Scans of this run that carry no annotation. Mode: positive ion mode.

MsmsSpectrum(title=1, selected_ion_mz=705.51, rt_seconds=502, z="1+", ions=[(81.071,1),(93.070,1),(164.093,1),(705.510,100)])

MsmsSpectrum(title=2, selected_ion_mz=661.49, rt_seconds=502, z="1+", ions=[(81.071,1),(95.086,1),(107.086,1),(661.485,100)])

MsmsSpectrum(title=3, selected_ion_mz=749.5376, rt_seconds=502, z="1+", ions=[(81.070,1),(95.086,1),(749.534,100)])

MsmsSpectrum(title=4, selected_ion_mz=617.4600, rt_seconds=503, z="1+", ions=[(81.070,2),(93.070,1),(95.086,2),(105.070,1),(107.086,1),(109.102,1),(119.086,1),(121.101,1),(133.101,1),(135.117,1),(159.117,1),(331.172,1),(617.458,100)])

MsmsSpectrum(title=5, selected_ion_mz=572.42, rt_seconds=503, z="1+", ions=[(81.070,1),(89.060,1),(95.086,1),(287.146,3),(572.421,100)])

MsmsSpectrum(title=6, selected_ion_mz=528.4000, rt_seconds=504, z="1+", ions=[(63.906,3),(63.910,1),(89.060,2),(95.086,1),(243.120,3),(528.395,100)])

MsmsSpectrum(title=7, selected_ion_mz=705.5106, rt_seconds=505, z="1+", ions=[(64.028,4),(81.070,1),(705.510,100)])

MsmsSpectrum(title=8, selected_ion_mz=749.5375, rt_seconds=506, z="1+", ions=[(65.909,1),(81.070,1),(85.076,1),(89.060,1),(93.070,1),(95.086,1),(107.086,1),(749.534,100)])

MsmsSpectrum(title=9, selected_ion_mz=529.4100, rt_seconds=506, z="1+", ions=[(81.070,1),(95.086,1),(107.086,1),(109.102,1),(529.406,100)])

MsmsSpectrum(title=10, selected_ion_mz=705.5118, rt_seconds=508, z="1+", ions=[(81.070,1),(89.060,1),(95.086,1),(705.511,100)])

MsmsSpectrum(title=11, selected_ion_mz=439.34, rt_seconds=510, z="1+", ions=[(57.071,6),(69.070,2),(71.086,2),(81.070,6),(89.060,10),(93.070,3),(95.086,9),(105.071,3),(107.086,6),(109.101,6),(119.086,4),(121.102,5),(123.117,5),(133.086,3),(133.101,3),(135.117,4),(137.132,2),(145.101,2),(147.117,4),(159.117,3),(161.133,4),(439.339,100)])

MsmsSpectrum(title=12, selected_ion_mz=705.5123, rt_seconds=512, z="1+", ions=[(81.070,1),(83.086,1),(89.060,1),(93.070,1),(95.086,1),(409.347,1),(705.511,100)])

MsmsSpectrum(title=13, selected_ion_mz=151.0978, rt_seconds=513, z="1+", ions=[(67.030,6),(68.050,17),(69.045,14),(70.066,4),(81.045,4),(82.066,6),(83.061,11),(84.056,6),(93.045,4),(95.061,4),(97.076,6),(109.065,4),(109.076,18),(110.072,51),(110.083,7),(111.079,74),(122.071,6),(123.082,4),(124.087,16),(134.071,11),(135.092,4),(151.098,100)])

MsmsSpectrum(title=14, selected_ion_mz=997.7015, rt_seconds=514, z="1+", ions=[(997.701,100)])

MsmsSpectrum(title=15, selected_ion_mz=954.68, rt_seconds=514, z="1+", ions=[(953.675,93),(954.678,100)])

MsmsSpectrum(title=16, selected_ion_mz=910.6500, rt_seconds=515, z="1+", ions=[(909.649,88),(910.652,100)])

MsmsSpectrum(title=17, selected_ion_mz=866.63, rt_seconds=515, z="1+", ions=[(865.622,92),(866.625,100)])

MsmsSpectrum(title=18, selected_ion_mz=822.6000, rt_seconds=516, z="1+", ions=[(821.596,95),(822.599,100)])

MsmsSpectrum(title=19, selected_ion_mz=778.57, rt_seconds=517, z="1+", ions=[(81.070,1),(151.075,1),(778.572,100)])

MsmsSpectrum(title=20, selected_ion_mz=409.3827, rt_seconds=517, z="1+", ions=[(69.070,22),(81.070,47),(83.086,19),(93.070,16),(95.086,100),(107.086,37),(109.101,87),(119.086,15),(121.101,58),(123.117,48),(133.101,20),(135.117,46),(137.132,20),(147.117,24),(149.132,51),(161.133,26),(163.148,37),(175.148,14),(189.164,22),(191.179,41),(203.180,21),(217.195,16)])

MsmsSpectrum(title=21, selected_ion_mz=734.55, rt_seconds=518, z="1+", ions=[(64.110,1),(734.547,100)])

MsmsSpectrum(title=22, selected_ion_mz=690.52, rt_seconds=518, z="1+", ions=[(689.518,100),(690.521,78)])

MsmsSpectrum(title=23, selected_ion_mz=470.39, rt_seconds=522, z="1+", ions=[(63.989,4),(470.390,100)])

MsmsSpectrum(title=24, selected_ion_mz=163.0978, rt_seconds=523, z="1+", ions=[(54.035,93),(55.038,3),(68.050,3),(81.045,73),(82.048,2),(82.053,4),(83.061,3),(95.061,11),(97.076,3),(98.072,2),(107.086,3),(110.072,2),(113.964,6),(120.056,3),(121.064,8),(121.076,6),(122.071,100),(123.081,6),(136.087,42),(140.082,6),(146.071,4),(163.098,98)])

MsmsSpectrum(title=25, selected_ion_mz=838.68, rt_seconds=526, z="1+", ions=[(81.070,1),(85.077,1),(107.086,1),(553.410,3),(554.414,2),(838.690,100)])

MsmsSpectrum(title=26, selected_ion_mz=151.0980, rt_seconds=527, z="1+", ions=[(56.050,4),(67.030,8),(68.050,14),(69.045,13),(70.066,3),(82.066,7),(83.061,11),(84.056,6),(95.061,4),(97.076,6),(107.061,3),(109.065,3),(109.076,18),(110.072,50),(111.079,71),(112.083,3),(122.071,5),(123.092,4),(124.087,16),(134.071,12),(135.092,5),(151.098,100)])

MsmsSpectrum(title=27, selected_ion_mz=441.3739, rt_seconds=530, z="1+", ions=[(69.070,30),(81.070,44),(83.086,15),(93.070,17),(95.086,100),(97.101,15),(107.086,44),(109.101,77),(111.117,17),(119.086,26),(121.101,57),(123.117,45),(133.101,31),(135.117,39),(137.133,40),(147.117,29),(149.132,26),(161.133,22),(175.148,19),(245.226,17),(257.226,21),(271.242,18)])

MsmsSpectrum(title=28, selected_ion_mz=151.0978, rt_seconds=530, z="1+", ions=[(56.050,3),(67.030,6),(68.050,14),(69.045,12),(70.066,3),(82.066,6),(83.061,11),(84.056,7),(93.045,4),(95.061,5),(97.076,6),(107.061,4),(108.056,3),(109.076,17),(110.072,51),(111.079,71),(122.071,5),(123.092,4),(124.087,17),(134.071,11),(135.092,5),(151.098,100)])

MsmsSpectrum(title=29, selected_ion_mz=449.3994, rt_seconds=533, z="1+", ions=[(55.055,20),(57.071,49),(69.070,42),(71.086,45),(81.070,26),(83.086,52),(85.102,27),(95.086,31),(97.102,54),(109.101,27),(119.086,28),(135.117,23),(137.096,39),(139.075,100),(151.112,32),(165.091,40),(165.128,24),(179.143,30),(193.159,25),(347.294,21),(403.393,56),(431.387,43)])

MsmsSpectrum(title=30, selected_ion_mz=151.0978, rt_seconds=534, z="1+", ions=[(56.050,4),(67.030,8),(68.033,4),(68.050,14),(69.045,12),(70.066,4),(82.066,7),(83.061,11),(84.056,6),(95.061,5),(97.076,6),(107.061,4),(109.076,20),(110.072,53),(110.083,7),(111.079,70),(122.072,6),(123.091,4),(124.087,19),(134.071,13),(135.092,6),(151.098,100)])

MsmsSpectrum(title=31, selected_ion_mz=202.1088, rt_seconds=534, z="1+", ions=[(67.030,1),(68.050,2),(79.030,6),(93.045,7),(95.061,3),(105.070,1),(107.086,1),(119.061,3),(120.056,18),(121.064,5),(133.101,2),(134.071,5),(135.066,1),(145.101,4),(147.117,2),(159.117,4),(160.087,2),(161.082,100),(162.088,6),(175.098,4),(179.093,6),(202.109,19)])

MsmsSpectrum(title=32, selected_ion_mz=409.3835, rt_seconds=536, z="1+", ions=[(69.070,34),(81.070,58),(83.086,21),(95.086,100),(107.086,33),(109.102,74),(119.086,20),(121.101,52),(123.117,47),(133.101,22),(135.117,40),(137.133,42),(147.117,24),(149.133,43),(161.133,24),(163.148,37),(175.148,21),(189.164,25),(191.179,25),(203.180,46),(217.195,23),(409.386,19)])

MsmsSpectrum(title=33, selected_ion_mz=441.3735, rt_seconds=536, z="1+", ions=[(69.070,41),(81.070,59),(83.086,22),(93.070,22),(95.086,100),(107.086,58),(109.101,99),(111.117,19),(119.086,28),(121.101,80),(123.117,66),(133.101,47),(135.117,60),(137.132,53),(147.117,34),(149.132,32),(161.132,39),(163.148,17),(175.148,25),(189.164,17),(203.179,16),(257.227,19)])

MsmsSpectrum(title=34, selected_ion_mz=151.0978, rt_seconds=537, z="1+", ions=[(56.050,3),(67.030,10),(68.033,4),(68.050,15),(69.045,13),(82.066,5),(83.061,10),(84.056,6),(93.045,3),(93.070,4),(95.061,5),(97.076,7),(107.061,4),(109.076,19),(110.072,57),(111.079,64),(122.071,7),(123.092,4),(124.087,18),(134.071,14),(135.092,6),(151.098,100)])

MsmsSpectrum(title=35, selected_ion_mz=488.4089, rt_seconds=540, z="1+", ions=[(57.071,13),(60.045,5),(69.070,3),(71.086,12),(81.070,5),(83.086,3),(85.102,8),(95.086,3),(97.102,2),(109.101,2),(137.096,2),(149.096,8),(151.075,2),(165.091,100),(166.094,6),(177.091,14),(179.106,4),(191.106,6),(205.123,4),(268.299,2),(282.315,2),(470.400,3)])

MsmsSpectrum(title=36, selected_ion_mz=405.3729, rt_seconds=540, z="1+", ions=[(57.071,23),(64.019,13),(69.070,17),(71.086,20),(83.086,18),(85.102,9),(97.102,13),(111.117,8),(125.060,8),(137.096,8),(139.075,100),(151.112,16),(153.091,17),(167.107,23),(181.122,38),(195.138,34),(209.153,25),(223.169,17),(251.200,10),(265.216,8),(279.231,9),(405.373,31)])

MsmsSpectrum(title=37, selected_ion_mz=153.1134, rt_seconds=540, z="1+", ions=[(58.066,5),(59.061,10),(68.050,11),(70.066,14),(71.061,10),(83.061,5),(85.076,14),(94.065,5),(95.061,28),(97.076,9),(109.076,12),(110.071,17),(111.080,12),(111.092,32),(112.087,68),(122.071,6),(126.102,6),(135.080,11),(135.091,6),(136.087,52),(137.107,5),(153.113,100)])

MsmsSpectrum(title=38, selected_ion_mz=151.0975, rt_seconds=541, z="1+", ions=[(56.050,3),(67.030,7),(68.050,12),(69.045,12),(70.066,4),(81.045,3),(82.066,5),(83.061,10),(84.056,5),(93.045,3),(95.061,4),(97.076,5),(107.061,3),(109.076,18),(110.072,56),(111.079,67),(122.071,4),(123.092,3),(124.087,16),(134.071,14),(135.091,7),(151.098,100)])

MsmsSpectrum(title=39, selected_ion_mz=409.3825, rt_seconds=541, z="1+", ions=[(69.070,73),(81.070,91),(83.086,32),(93.070,24),(95.086,100),(105.070,23),(107.086,50),(109.101,91),(119.086,30),(121.101,54),(123.117,62),(133.101,27),(135.117,50),(137.132,29),(147.117,31),(149.132,41),(159.117,25),(161.132,32),(163.148,24),(173.132,25),(175.148,28),(229.194,28)])

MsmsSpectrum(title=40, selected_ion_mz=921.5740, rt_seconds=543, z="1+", ions=[(89.060,8),(311.294,20),(493.222,7),(509.217,9),(519.238,18),(533.219,10),(537.250,33),(538.253,8),(549.249,26),(550.252,6),(555.263,12),(565.244,100),(566.247,21),(575.228,8),(582.245,10),(583.254,31),(584.259,8),(593.239,54),(594.242,13),(625.265,40),(626.270,8),(643.275,18)])

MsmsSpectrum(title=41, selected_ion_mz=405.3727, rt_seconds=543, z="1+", ions=[(57.071,52),(69.070,30),(71.086,37),(83.086,30),(85.102,24),(97.102,25),(121.101,13),(125.060,18),(125.096,13),(139.075,100),(151.112,36),(153.091,32),(167.107,48),(181.122,77),(195.138,75),(209.154,54),(223.169,34),(237.185,22),(251.201,19),(265.216,20),(279.232,19),(405.373,51)])

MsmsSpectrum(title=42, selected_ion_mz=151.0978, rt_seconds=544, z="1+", ions=[(56.050,4),(67.030,9),(68.033,4),(68.050,12),(69.045,12),(70.066,4),(82.066,6),(83.061,10),(84.056,7),(93.045,4),(95.061,5),(97.076,6),(107.061,4),(109.076,20),(110.072,53),(111.079,68),(122.071,6),(123.092,3),(124.087,17),(134.071,13),(135.092,7),(151.098,100)])

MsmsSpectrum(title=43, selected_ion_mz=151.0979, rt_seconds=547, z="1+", ions=[(56.050,3),(67.030,9),(68.033,3),(68.050,11),(69.045,10),(82.066,6),(83.061,9),(84.056,7),(93.045,3),(95.061,5),(97.076,6),(107.061,4),(109.076,17),(110.072,47),(110.083,7),(111.079,70),(122.071,4),(123.092,4),(124.087,17),(134.071,11),(135.092,6),(151.098,100)])

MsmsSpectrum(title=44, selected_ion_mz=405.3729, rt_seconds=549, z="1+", ions=[(57.071,48),(69.070,32),(71.086,34),(83.086,28),(85.102,24),(97.102,23),(123.080,12),(125.060,17),(139.075,100),(139.112,12),(151.112,30),(153.091,33),(167.106,43),(181.122,70),(195.138,72),(209.153,48),(223.169,36),(237.184,18),(251.200,18),(265.216,19),(279.232,22),(405.373,49)])

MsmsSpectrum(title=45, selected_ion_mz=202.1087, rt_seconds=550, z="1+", ions=[(68.050,3),(79.030,5),(92.050,2),(93.045,5),(95.061,3),(95.086,2),(107.060,1),(107.086,1),(108.056,2),(119.061,4),(119.086,2),(120.056,16),(121.064,4),(134.071,6),(145.101,2),(149.082,1),(159.117,2),(161.082,100),(162.088,6),(175.098,3),(179.093,5),(202.109,16)])

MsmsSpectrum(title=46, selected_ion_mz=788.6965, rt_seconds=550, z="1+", ions=[(57.071,5),(69.070,2),(71.086,5),(73.065,1),(81.070,1),(83.086,1),(85.076,1),(85.102,3),(87.044,1),(89.060,12),(95.086,2),(97.101,1),(133.086,3),(311.294,100),(312.298,12)])

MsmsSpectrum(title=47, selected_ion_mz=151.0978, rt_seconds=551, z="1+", ions=[(56.050,3),(67.030,7),(68.033,3),(68.050,12),(69.045,11),(70.066,3),(82.066,6),(83.061,10),(84.056,7),(93.045,4),(94.066,3),(95.061,5),(97.076,5),(109.076,17),(110.072,52),(111.079,74),(122.071,5),(123.092,4),(124.087,18),(134.071,12),(135.092,7),(151.098,100)])

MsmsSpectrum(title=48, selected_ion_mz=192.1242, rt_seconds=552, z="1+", ions=[(56.050,11),(68.050,13),(82.065,10),(83.061,14),(95.060,13),(97.076,13),(109.076,39),(110.072,51),(111.079,20),(112.087,17),(124.087,21),(134.071,19),(135.080,14),(135.117,12),(136.087,15),(148.087,13),(149.082,49),(150.102,37),(151.098,42),(152.105,20),(175.098,47),(192.124,100)])

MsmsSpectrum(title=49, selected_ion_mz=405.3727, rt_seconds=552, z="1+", ions=[(57.071,26),(67.055,8),(71.086,25),(85.102,18),(93.070,57),(95.086,48),(107.086,5),(111.081,41),(127.075,8),(139.075,100),(153.091,45),(167.107,33),(181.122,33),(195.138,24),(209.154,19),(223.169,11),(237.184,7),(251.201,7),(265.217,6),(279.231,6),(293.247,5),(405.373,33)])

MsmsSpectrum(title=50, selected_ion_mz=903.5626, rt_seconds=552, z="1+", ions=[(69.071,6),(89.060,15),(465.229,12),(466.235,9),(493.261,18),(494.264,8),(503.244,70),(504.248,17),(521.254,39),(522.259,10),(523.232,6),(537.249,81),(538.257,100),(539.261,18),(547.234,21),(548.236,6),(565.244,61),(566.247,19),(581.275,8),(606.249,6),(607.255,11),(625.264,8)])

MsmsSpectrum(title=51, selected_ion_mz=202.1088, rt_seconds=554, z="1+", ions=[(67.030,1),(68.050,2),(79.030,5),(92.050,1),(93.045,6),(95.061,3),(107.060,1),(119.060,3),(119.086,1),(120.056,16),(121.064,5),(122.071,1),(134.071,5),(135.067,1),(145.101,2),(148.087,1),(159.117,2),(161.082,100),(162.088,6),(175.098,3),(179.093,5),(202.109,16)])

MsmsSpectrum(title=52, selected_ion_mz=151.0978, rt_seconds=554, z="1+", ions=[(56.050,3),(67.030,8),(68.033,3),(68.050,11),(69.045,11),(81.045,3),(82.066,5),(83.061,10),(84.056,6),(95.061,4),(97.076,6),(109.076,16),(110.072,50),(111.079,72),(112.083,3),(122.071,5),(123.081,4),(123.092,3),(124.087,16),(134.071,12),(135.092,6),(151.098,100)])

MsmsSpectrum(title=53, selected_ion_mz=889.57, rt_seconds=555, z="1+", ions=[(476.211,9),(485.233,17),(486.239,24),(503.243,21),(504.247,33),(505.253,9),(515.243,21),(516.247,33),(522.263,10),(531.239,55),(532.242,100),(533.245,28),(549.247,17),(550.253,23),(551.256,12),(559.233,26),(560.237,49),(561.240,17),(591.259,15),(592.263,31),(593.265,12),(610.271,11)])

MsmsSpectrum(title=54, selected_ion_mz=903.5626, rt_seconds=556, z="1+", ions=[(451.213,7),(465.229,13),(466.235,10),(477.268,7),(492.217,6),(493.262,15),(494.266,10),(503.244,72),(504.248,18),(521.255,38),(522.258,9),(523.233,7),(537.250,79),(538.257,100),(539.260,19),(547.234,21),(548.239,7),(565.244,66),(566.248,18),(581.276,10),(607.255,13),(625.265,9)])

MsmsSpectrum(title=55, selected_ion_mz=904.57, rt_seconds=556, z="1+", ions=[(451.213,6),(465.228,13),(466.234,12),(477.268,6),(493.264,14),(494.265,11),(503.244,55),(504.247,35),(521.255,31),(522.258,17),(523.233,7),(537.249,62),(538.256,100),(539.260,40),(547.233,18),(548.238,11),(565.244,52),(566.247,30),(581.275,7),(607.253,11),(608.257,7),(625.266,6)])

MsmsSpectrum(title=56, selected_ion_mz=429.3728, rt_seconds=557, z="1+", ions=[(57.071,20),(69.071,6),(71.086,15),(81.070,8),(83.086,4),(85.102,9),(95.086,8),(97.101,3),(109.102,5),(149.096,11),(163.112,16),(164.083,5),(165.091,100),(166.094,7),(175.112,7),(177.091,14),(187.112,3),(191.107,15),(201.127,3),(205.122,14),(219.138,5),(233.154,3)])

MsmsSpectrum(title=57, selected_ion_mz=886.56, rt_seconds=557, ions=[(69.070,4),(459.216,7),(475.210,10),(477.225,5),(485.233,23),(486.202,5),(502.236,4),(503.244,38),(513.229,4),(515.244,33),(521.259,12),(531.239,100),(536.240,4),(541.223,8),(547.234,11),(548.240,11),(549.249,24),(550.257,4),(559.234,52),(591.260,33),(607.255,4),(609.270,13)])

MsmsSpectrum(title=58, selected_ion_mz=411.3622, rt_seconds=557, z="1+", ions=[(69.070,10),(81.070,65),(93.070,14),(95.086,100),(105.070,19),(107.086,36),(109.101,43),(119.086,55),(121.101,30),(123.117,18),(133.101,24),(135.117,23),(147.117,22),(149.132,12),(161.132,36),(163.148,22),(175.148,10),(177.164,14),(189.164,55),(191.179,10),(203.179,16),(411.362,12)])

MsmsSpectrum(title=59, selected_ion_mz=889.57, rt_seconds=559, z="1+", ions=[(485.233,18),(486.240,25),(503.244,23),(504.248,33),(505.253,10),(515.244,21),(516.248,34),(517.252,11),(522.263,11),(531.239,57),(532.243,100),(533.246,29),(549.248,19),(550.253,27),(551.259,11),(559.234,26),(560.237,51),(561.240,16),(591.260,16),(592.264,30),(593.267,11),(610.274,12)])

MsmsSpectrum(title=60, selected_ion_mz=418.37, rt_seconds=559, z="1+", ions=[(57.071,7),(69.071,4),(71.086,5),(83.086,3),(85.102,3),(97.102,2),(122.073,4),(150.068,54),(150.099,2),(151.075,100),(152.079,56),(153.080,9),(163.075,4),(164.080,4),(177.091,5),(178.094,6),(179.096,2),(191.107,28),(192.110,24),(193.113,5),(206.126,2),(418.372,5)])

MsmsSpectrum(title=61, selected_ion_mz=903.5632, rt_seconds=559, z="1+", ions=[(451.213,7),(465.228,12),(466.235,10),(491.202,6),(493.263,16),(494.268,9),(503.244,68),(504.248,20),(521.255,39),(522.260,10),(523.233,6),(537.250,73),(538.257,100),(539.260,20),(547.234,23),(548.238,8),(565.244,66),(566.248,19),(579.259,6),(581.275,10),(607.254,13),(625.267,7)])

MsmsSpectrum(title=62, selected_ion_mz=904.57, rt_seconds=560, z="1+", ions=[(64.022,7),(465.228,10),(466.234,11),(492.206,8),(493.265,14),(494.267,11),(503.244,59),(504.248,35),(521.255,32),(522.258,19),(537.250,65),(538.256,100),(539.260,46),(547.234,22),(548.239,15),(565.244,56),(566.248,36),(567.258,19),(607.254,15),(608.258,7),(626.271,9),(627.281,15)])

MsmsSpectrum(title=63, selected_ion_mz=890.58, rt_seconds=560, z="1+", ions=[(485.233,15),(486.238,28),(487.246,22),(503.242,16),(504.248,39),(505.251,34),(515.242,20),(516.247,39),(517.250,32),(531.239,37),(532.242,100),(533.245,99),(534.249,22),(549.247,14),(550.252,30),(551.256,29),(559.234,17),(560.237,49),(561.240,54),(592.263,32),(593.266,33),(611.277,15)])

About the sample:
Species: Euphorbiaceae
Instrument: Q-Exactive Plus
Preparation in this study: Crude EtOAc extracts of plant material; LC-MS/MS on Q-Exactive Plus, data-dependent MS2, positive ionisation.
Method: Q-Exactive Plus, ddMS2, positive mode
Material: plant crude extract
Setting: New Caledonia
Extract: ethyl acetate
Title: New Caledonian Euphorbiaceae part2
MassIVE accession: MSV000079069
